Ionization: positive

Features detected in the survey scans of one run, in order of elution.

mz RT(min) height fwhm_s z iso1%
130.006 5.55 1.2e1 7 - -
802.242 5.56 3.7e1 2 - -
100.514 5.57 1.3e1 6 - -
285.171 5.58 1.9e1 4 - -
114.976 5.58 1.3e1 5 - -
156.971 5.58 1.2e1 4 - -
145.929 5.59 1.3e1 3 - -
158.008 5.60 2.1e1 5 - -
111.988 5.61 2.0e1 7 - -
184.987 5.61 1.6e1 6 - -
139.991 5.62 9.1e0 7 - -
258.893 5.62 8.1e0 6 - -
186.963 5.63 4.1e1 7 - -
141.962 5.63 3.8e1 10 1 16
110.019 5.64 1.9e1 33 - -
112.020 5.65 2.3e1 7 - -
145.935 5.66 1.3e1 3 - -
184.992 5.66 9.1e0 7 - -
111.986 5.67 1.8e1 10 - -
171.992 5.67 1.6e1 3 - -
770.222 5.68 6.1e0 4 - -
169.981 5.70 2.0e1 5 - -
130.009 5.70 1.3e1 12 - -
117.940 5.70 1.1e1 3 - -
493.138 5.71 1.9e1 4 - -
100.013 5.71 8.1e0 5 - -
102.013 5.71 8.1e0 7 - -
159.971 5.72 1.9e1 7 - -
100.509 5.72 1.5e1 4 - -
821.283 5.72 8.1e0 2 - -
127.971 5.72 4.1e0 4 - -
179.067 5.73 4.1e0 5 - -
285.167 5.74 1.9e1 2 - -
158.005 5.76 2.2e1 15 - -
115.964 5.77 1.6e1 14 - -
184.979 5.78 1.0e1 4 - -
741.194 5.78 8.1e0 5 - -
145.935 5.80 1.4e1 9 - -
169.985 5.81 1.6e1 6 - -
139.998 5.81 6.1e0 5 - -
142.961 5.82 7.1e0 3 - -
112.017 5.83 2.7e1 17 - -
468.245 5.83 1.6e1 4 - -
117.958 5.83 8.3e0 5 - -
241.898 5.83 8.1e0 4 - -
187.950 5.83 6.1e0 4 - -
115.966 5.84 1.7e1 15 - -
100.513 5.85 1.2e1 5 - -
258.896 5.85 6.2e0 4 - -
227.024 5.86 3.1e1 4 - -
102.010 5.87 9.3e0 15 - -
114.970 5.89 1.5e1 6 - -
139.039 5.89 3.0e1 5 - -
121.034 5.89 1.2e1 4 - -
159.972 5.90 1.0e1 3 - -
340.301 5.92 1.1e1 3 - -
100.507 5.93 1.1e1 8 - -
1209.518 5.93 5.2e0 4 - -
111.987 5.94 2.0e1 5 - -
171.995 5.94 1.6e1 5 - -
110.017 5.95 1.8e1 3 - -
156.968 5.95 1.3e1 5 - -
182.976 5.95 1.1e1 5 - -
158.001 5.96 2.2e1 7 - -
143.959 5.97 1.2e1 8 - -
145.926 5.97 8.8e0 4 - -
124.957 5.97 5.1e0 4 - -
112.018 5.98 2.7e1 5 - -
193.123 5.99 2.1e1 2 - -
158.004 6.00 2.4e1 8 - -
212.139 6.00 1.7e1 4 - -
139.995 6.00 8.1e0 4 - -
171.994 6.00 1.3e1 4 - -
112.955 6.01 1.1e1 6 - -
258.878 6.03 6.1e0 4 - -
469.122 6.04 2.2e1 4 - -
184.982 6.04 1.1e1 4 - -
111.983 6.05 2.4e1 6 - -
149.955 6.05 1.2e1 4 - -
115.969 6.06 1.4e1 7 - -
110.018 6.07 2.2e1 7 - -
111.521 6.08 9.2e0 11 - -
117.934 6.09 8.1e0 5 - -
149.951 6.09 7.1e0 7 - -
689.201 6.10 1.9e1 4 - -
156.963 6.11 1.0e1 3 - -
126.958 6.11 7.1e0 5 - -
629.141 6.11 1.8e1 3 - -
111.985 6.11 1.6e1 10 - -
169.982 6.12 1.8e1 12 - -
100.510 6.13 1.7e1 11 - -
117.939 6.13 1.0e1 6 - -
528.289 6.13 1.0e1 6 - -
143.042 6.13 4.1e0 8 - -
100.010 6.14 6.2e0 8 - -
211.138 6.15 2.8e1 4 - -
143.962 6.15 9.1e0 5 - -
115.964 6.16 1.4e1 4 - -
113.017 6.16 6.3e0 3 - -
112.521 6.16 4.6e0 6 - -
